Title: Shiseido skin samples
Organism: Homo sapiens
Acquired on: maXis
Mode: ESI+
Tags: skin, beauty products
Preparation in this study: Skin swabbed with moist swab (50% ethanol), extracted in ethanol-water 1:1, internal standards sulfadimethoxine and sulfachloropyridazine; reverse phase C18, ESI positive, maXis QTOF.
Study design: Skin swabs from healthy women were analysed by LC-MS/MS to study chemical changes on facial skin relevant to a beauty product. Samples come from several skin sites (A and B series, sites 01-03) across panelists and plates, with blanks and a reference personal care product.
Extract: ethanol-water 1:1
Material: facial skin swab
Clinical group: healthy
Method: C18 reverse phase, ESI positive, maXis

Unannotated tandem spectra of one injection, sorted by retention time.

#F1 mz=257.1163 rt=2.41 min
133.086 22
145.053 27
147.060 42
154.055 24
160.057 60
163.030 25
167.063 32
176.071 30
177.115 27
182.068 161
185.055 22
189.075 85
202.106 34
204.085 127
210.994 20
219.054 32
222.849 20
226.097 87
235.102 95
239.148 121
240.156 37
241.165 30
252.965 20
257.116 999

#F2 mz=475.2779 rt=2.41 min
101.068 58
121.030 83
133.087 184
145.087 139
153.056 62
163.096 181
165.056 134
189.112 98
194.048 72
195.123 52
201.061 48
207.125 182
215.127 86
219.880 60
225.130 52
239.259 67
252.149 53
262.049 49
263.146 141
269.157 185
297.182 59
309.898 81
311.054 59
317.108 81
325.133 64
325.214 56
329.048 49
334.139 55
336.156 45
351.220 71
377.823 76
430.834 58
430.891 68
446.857 123
460.047 76
475.277 999

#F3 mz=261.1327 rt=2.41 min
116.112 53
163.019 32
179.071 45
207.056 43
211.071 54
225.225 8
242.026 30
261.133 999

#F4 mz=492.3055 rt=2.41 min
89.058 38
89.073 36
134.088 42
145.091 59
186.139 39
189.114 45
195.127 40
217.106 29
219.122 32
233.131 31
236.147 34
251.174 52
256.136 34
271.039 47
287.113 44
325.189 31
329.840 40
375.842 41
380.858 40
386.073 40
405.207 31
423.221 88
424.223 77
426.132 33
434.843 26
445.196 197
445.335 34
446.208 38
452.469 44
452.882 45
475.275 999
475.322 70
476.279 192
477.243 32
477.266 28
492.301 119

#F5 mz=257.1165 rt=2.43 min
89.058 98
160.050 37
165.015 46
167.065 240
182.074 231
189.077 125
197.008 57
203.118 76
204.083 169
205.045 65
206.080 84
219.053 61
224.092 80
234.068 64
237.063 58
238.143 39
241.150 67
255.155 41
257.118 999

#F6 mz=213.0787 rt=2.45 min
96.854 20
138.031 319
145.968 95
147.041 216
148.036 87
151.111 76
153.057 91
158.980 109
160.041 120
160.989 154
176.984 75
178.994 12
179.233 32
182.146 53
191.065 127
193.006 77
195.122 105
205.013 275
213.079 999

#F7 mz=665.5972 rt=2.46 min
161.066 24
183.079 78
184.082 21
196.088 22
205.092 999
207.092 39
209.090 25
233.071 25
243.103 22
277.097 40
294.132 110
322.131 22
365.152 37
393.195 29
409.175 177
410.174 77

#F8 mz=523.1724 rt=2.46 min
171.056 21
189.044 27
197.102 30
200.134 24
207.053 34
233.069 187
245.076 22
251.081 111
253.095 25
259.081 59
277.061 22
277.093 141
278.096 55
295.105 33
303.105 32
321.120 95
365.150 128
409.124 27
409.175 999
410.180 137
411.176 77
412.172 21
413.132 28
431.156 53
434.179 31
466.055 22
483.225 26
498.491 20
520.304 31
523.170 333

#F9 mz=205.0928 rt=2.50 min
111.080 19
145.013 14
152.059 23
161.066 72
162.071 26
163.012 7
181.010 18
182.070 20
183.075 121
184.059 7
187.029 19
189.040 12
196.082 29
205.090 999

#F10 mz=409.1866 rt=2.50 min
167.067 121
170.828 30
212.771 39
233.064 69
244.913 89
248.864 238
256.877 52
271.970 89
290.911 203
293.107 60
300.069 45
316.911 101
320.975 107
322.207 99
328.109 84
332.852 143
341.021 133
352.892 118
365.150 77
368.887 65
370.872 146
382.945 22
394.196 99
406.848 165
407.188 242
407.259 133
409.183 999

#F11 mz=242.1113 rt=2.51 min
95.086 19
99.087 25
112.112 26
133.099 21
155.989 22
161.065 31
167.063 53
174.069 16
174.817 13
176.071 44
176.147 11
177.023 13
189.044 23
196.095 13
197.063 24
203.058 28
207.057 34
211.942 20
213.059 20
218.077 10
220.097 155
231.049 23
242.110 999

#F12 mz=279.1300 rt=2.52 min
86.098 44
95.084 40
114.058 17
149.008 40
160.056 86
167.067 113
170.072 39
176.072 45
181.014 37
182.073 170
189.080 93
198.092 37
204.083 222
211.091 132
226.098 122
227.075 57
233.062 37
235.110 39
237.068 45
243.135 41
248.107 45
251.084 70
252.079 33
254.067 26
257.112 42
260.122 34
261.951 25
263.080 131
279.130 999

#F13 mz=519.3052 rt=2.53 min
100.049 49
101.072 39
133.087 258
145.087 157
146.026 42
163.096 99
175.091 43
177.110 102
189.120 55
195.126 53
207.120 50
218.040 55
221.133 49
227.089 50
239.062 41
251.150 72
263.148 42
271.160 57
313.064 39
319.354 43
353.098 41
367.110 45
381.294 41
386.067 53
413.243 40
433.261 40
451.989 49
465.157 43
476.286 51
482.990 44
498.494 181
498.996 85
507.491 146
507.529 44
508.001 40
519.303 999

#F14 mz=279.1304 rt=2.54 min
86.096 121
99.045 41
115.036 42
132.036 30
154.058 45
182.072 165
189.077 38
192.049 40
193.067 25
197.159 29
204.083 215
210.080 29
211.098 24
211.962 47
219.057 58
221.076 33
224.928 31
233.082 47
235.103 30
237.057 21
257.119 49
279.130 999

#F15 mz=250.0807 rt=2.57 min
97.032 43
98.973 37
107.049 171
107.081 33
133.056 43
144.981 29
154.020 54
160.999 29
161.031 42
162.037 36
184.056 219
185.039 80
189.007 110
193.062 342
195.032 22
199.018 43
201.005 48
203.036 58
219.011 79
221.049 62
228.066 48
231.010 26
237.029 70
239.055 57
241.074 50
247.066 33
250.080 999

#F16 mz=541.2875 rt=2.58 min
124.087 81
125.129 85
191.017 61
207.056 97
209.095 59
233.073 144
240.053 72
247.070 99
251.088 63
265.072 81
274.050 69
294.871 86
321.125 91
334.856 66
365.141 65
367.102 162
385.116 62
392.001 102
408.027 90
409.181 63
413.386 69
415.226 66
415.260 62
436.081 110
453.202 496
453.297 70
472.083 73
483.177 129
489.182 65
491.857 65
498.493 60
499.143 80
507.501 198
510.012 72
511.196 70
541.280 999

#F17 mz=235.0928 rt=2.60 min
89.060 46
116.864 17
138.029 33
147.040 146
150.968 62
160.048 61
170.053 98
176.987 46
178.978 27
178.999 121
180.012 67
189.055 68
204.070 58
205.022 114
213.079 110
218.038 71
231.031 51
235.093 999

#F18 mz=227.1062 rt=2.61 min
89.066 8
113.021 9
126.042 9
127.077 7
139.052 11
143.004 9
145.014 6
145.958 9
148.059 9
149.045 11
152.060 10
160.056 9
161.068 51
167.069 6
174.985 8
181.035 10
183.079 102
184.965 9
187.030 9
189.045 39
205.090 157
206.085 11
207.055 79
207.984 8
209.052 14
209.159 6
209.949 11
215.061 8
218.115 8
219.085 8
220.108 10
225.064 20
227.105 999

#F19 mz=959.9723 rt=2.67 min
321.070 102
326.104 234
410.968 168
419.053 234
449.194 156
508.085 189
514.140 83
555.298 109
577.160 170
582.793 147
583.597 244
598.039 189
612.966 80
625.762 161
645.107 121
650.620 258
653.175 137
658.964 99
663.106 246
664.138 102
699.162 137
714.279 125
728.739 130
728.825 135
750.238 40
756.081 123
764.170 279
777.067 166
786.172 258
847.075 173
901.456 26
922.077 121
922.665 137
931.756 166
957.984 78
959.965 999

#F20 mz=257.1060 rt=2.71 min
133.087 70
138.031 129
160.045 100
161.045 76
182.059 101
197.039 50
200.882 59
201.042 82
203.021 79
204.079 103
210.058 97
216.038 93
222.019 32
231.033 191
235.047 124
235.085 124
239.141 188
240.157 101
249.042 94
249.992 63
254.960 58
257.102 999

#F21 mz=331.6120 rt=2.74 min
98.980 177
133.056 154
135.000 272
158.996 249
161.063 181
166.038 190
167.073 402
173.063 215
177.005 217
181.085 390
190.100 270
195.021 171
198.056 209
202.057 232
217.085 171
219.094 274
223.076 156
225.067 145
227.022 164
233.080 169
236.035 148
248.107 238
249.111 215
258.885 154
265.128 230
266.081 270
276.916 171
279.137 177
294.123 188
301.102 169
312.261 379
313.152 171
320.105 999
320.247 255
321.111 225
329.106 495

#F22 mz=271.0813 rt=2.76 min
154.939 28
161.061 30
173.933 24
189.045 26
205.096 31
207.064 31
213.046 31
214.161 18
215.057 16
217.038 20
218.104 23
232.949 40
234.949 51
235.072 19
249.004 34
249.119 36
251.080 28
251.927 20
252.944 6
253.154 24
253.928 43
269.135 11
271.081 999

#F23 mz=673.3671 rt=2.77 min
181.049 23
221.109 18
260.071 21
268.074 28
361.088 15
361.112 15
362.068 14
377.070 21
387.408 24
419.046 18
419.218 21
431.109 15
432.153 17
456.259 19
483.189 24
488.331 17
497.350 20
523.536 20
534.062 17
568.794 15
571.243 17
576.225 16
588.895 16
591.791 37
606.741 20
615.414 25
626.198 17
627.340 14
632.308 14
651.558 22
660.885 21
664.703 16
670.445 17
671.030 29
671.353 16
673.362 999

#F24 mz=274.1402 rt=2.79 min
111.042 243
119.028 146
120.046 181
123.041 118
133.081 138
137.041 138
176.069 150
184.077 161
187.085 146
193.039 99
193.065 699
194.071 163
195.064 208
196.081 114
198.092 163
219.082 418
228.121 115
231.123 98
234.958 119
236.075 119
237.058 106
239.090 117
242.122 130
250.129 141
251.115 193
255.015 113
255.066 101
255.156 125
263.106 406
263.215 94
264.111 124
264.134 117
265.140 106
272.127 533
274.140 999

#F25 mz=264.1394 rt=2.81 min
133.089 615
157.083 259
188.103 844
191.081 511
203.111 503
217.089 666
219.022 451
220.082 437
244.920 858
247.024 415
249.138 489
250.981 599
255.080 644
261.114 999

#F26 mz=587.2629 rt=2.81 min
181.050 28
189.044 72
207.054 63
233.070 156
234.068 38
236.122 38
238.195 42
240.196 31
258.005 30
277.098 120
291.092 42
321.123 88
328.980 36
349.138 28
365.147 52
390.058 33
393.108 33
440.055 35
453.193 45
456.243 43
467.022 32
471.183 48
491.007 51
497.232 64
519.254 58
538.257 40
539.247 31
541.253 999
542.258 351
543.253 71
547.542 44
569.205 28
571.889 30
583.240 42
584.330 28
587.268 29

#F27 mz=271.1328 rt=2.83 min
123.116 47
133.086 39
158.105 45
161.065 32
165.073 45
180.916 31
181.055 39
183.081 49
190.043 37
193.037 33
196.082 14
215.153 29
219.013 43
225.064 50
227.099 28
230.913 33
233.066 181
234.949 115
235.946 46
246.119 54
248.732 9
249.115 216
249.151 11
249.832 7
249.858 15
252.952 42
257.769 43
259.099 12
271.131 999

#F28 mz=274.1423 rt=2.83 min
91.054 424
113.071 428
118.959 187
121.094 388
125.061 490
134.071 348
181.047 468
181.151 437
183.132 308
200.079 58
201.003 201
202.105 464
220.891 428
229.068 312
236.945 384
253.037 272
253.081 348
253.100 419
256.142 999
257.963 308
264.130 375
270.976 232

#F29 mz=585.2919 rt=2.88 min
120.078 9
130.108 8
181.045 8
207.103 6
214.964 8
230.904 6
249.103 6
253.042 13
259.147 8
266.053 7
267.021 13
292.046 8
303.088 8
321.001 6
326.108 6
342.190 12
367.066 6
373.106 7
376.801 7
383.894 8
386.237 7
392.032 8
399.069 7
425.091 6
439.264 7
463.141 6
489.874 9
516.365 5
519.235 8
525.295 6
525.669 9
527.080 5
551.312 9
582.197 7
583.292 57
585.288 999

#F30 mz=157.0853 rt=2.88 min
135.054 120
157.083 999

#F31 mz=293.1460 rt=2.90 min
89.060 11
102.090 12
123.115 11
133.087 34
144.080 13
161.061 13
166.091 13
174.072 30
177.036 13
177.111 13
181.049 20
182.061 12
183.080 16
193.140 31
196.082 13
202.106 13
207.055 74
225.061 20
227.106 44
233.073 75
234.073 13
239.154 11
242.138 11
249.116 67
251.079 35
261.107 12
263.104 11
271.131 197
277.094 66
286.938 15
293.144 999

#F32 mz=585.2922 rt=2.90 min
181.057 44
192.977 36
200.982 43
229.980 45
279.120 34
293.147 110
311.091 29
329.886 48
331.101 41
333.045 27
364.138 33
401.345 54
411.196 28
413.100 47
445.106 34
446.866 35
447.155 14
477.135 37
477.251 30
491.085 30
491.715 9
501.532 37
525.293 96
526.294 64
527.793 39
533.114 42
550.898 64
551.937 32
560.452 29
561.504 36
570.305 29
583.300 344
585.288 999

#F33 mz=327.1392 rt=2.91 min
95.091 201
103.074 149
114.923 145
170.081 143
182.068 151
193.078 187
194.996 107
204.081 111
209.143 95
215.042 55
216.119 88
219.024 267
229.036 141
233.069 267
236.868 157
249.022 132
249.107 126
251.071 237
263.065 113
277.119 178
279.092 130
303.107 178
303.353 53
304.135 999
305.097 155
306.128 176
307.031 80
309.222 48
310.210 187
318.084 160
321.121 101
325.210 109
325.269 126
327.139 256

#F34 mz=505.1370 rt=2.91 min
139.035 58
161.078 48
162.028 45
181.052 94
285.199 64
292.897 51
305.056 36
317.080 66
331.104 68
332.883 107
358.224 47
366.084 51
380.022 49
390.999 81
391.079 54
392.345 82
400.995 45
404.489 58
405.311 98
407.876 64
408.076 66
411.061 67
419.835 57
427.249 41
442.175 68
442.893 58
443.164 236
444.168 44
471.787 62
478.114 37
484.740 80
489.197 63
489.264 64
498.491 170
503.177 55
505.132 999

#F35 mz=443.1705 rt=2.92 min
86.099 107
101.060 116
143.061 102
157.048 95
158.122 78
176.098 106
193.088 123
195.119 54
197.130 105
202.106 166
207.059 62
227.157 70
241.068 121
249.078 154
251.062 147
295.009 56
312.075 85
312.218 78
320.935 143
327.125 44
328.237 133
334.726 107
347.937 102
349.195 54
373.432 33
376.986 63
391.180 115
402.118 65
423.143 43
424.997 59
425.258 63
428.845 89
439.175 29
440.265 46
441.298 46
443.165 999

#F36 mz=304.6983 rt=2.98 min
89.062 999
109.027 289
120.048 272
133.090 372
134.997 289
177.115 302
188.106 475
191.059 319
193.083 342
195.120 86
199.997 139
207.051 259
221.146 358
227.188 179
232.043 265
251.088 209
265.093 329
265.165 448
271.167 256
283.173 133
285.128 279
296.200 285
301.012 216
303.122 216
303.178 116

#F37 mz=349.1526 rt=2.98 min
123.083 64
140.141 60
143.103 54
167.109 80
181.038 102
181.066 78
200.090 66
202.112 50
207.050 68
208.146 49
222.083 64
233.066 167
250.863 47
251.077 89
251.101 61
277.093 157
278.102 131
280.207 48
282.100 89
287.139 77
291.095 113
303.114 158
305.052 124
305.162 49
315.656 77
320.933 116
321.124 139
326.149 999
327.158 116
328.147 126
330.935 83
331.209 57
342.974 83
347.140 97
347.226 82

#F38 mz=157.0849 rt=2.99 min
114.068 20
120.992 45
157.084 999

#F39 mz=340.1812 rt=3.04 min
89.060 25
90.065 18
95.085 9
133.088 44
134.084 10
135.085 9
166.090 20
167.097 8
173.077 8
177.111 9
179.119 9
201.089 13
217.059 8
222.069 13
224.070 11
229.104 14
231.069 13
255.073 12
264.107 10
283.185 14
298.107 11
305.138 9
323.202 9
327.202 11
337.068 9
337.664 9
338.171 34
338.675 19
340.179 999

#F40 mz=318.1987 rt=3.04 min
80.056 46
87.043 46
88.048 41
89.060 999
90.067 46
102.068 105
111.080 50
124.081 57
133.087 840
135.090 52
147.043 44
151.099 40
155.098 110
164.108 71
167.069 105
177.113 557
199.116 44
221.139 196
222.140 48
223.160 54
224.065 55
231.082 55
233.069 58
233.088 54
239.146 109
240.087 49
267.090 77
267.205 47
280.102 52
283.172 118
297.102 49
304.055 64
307.103 43
308.904 46
309.185 54
315.119 58
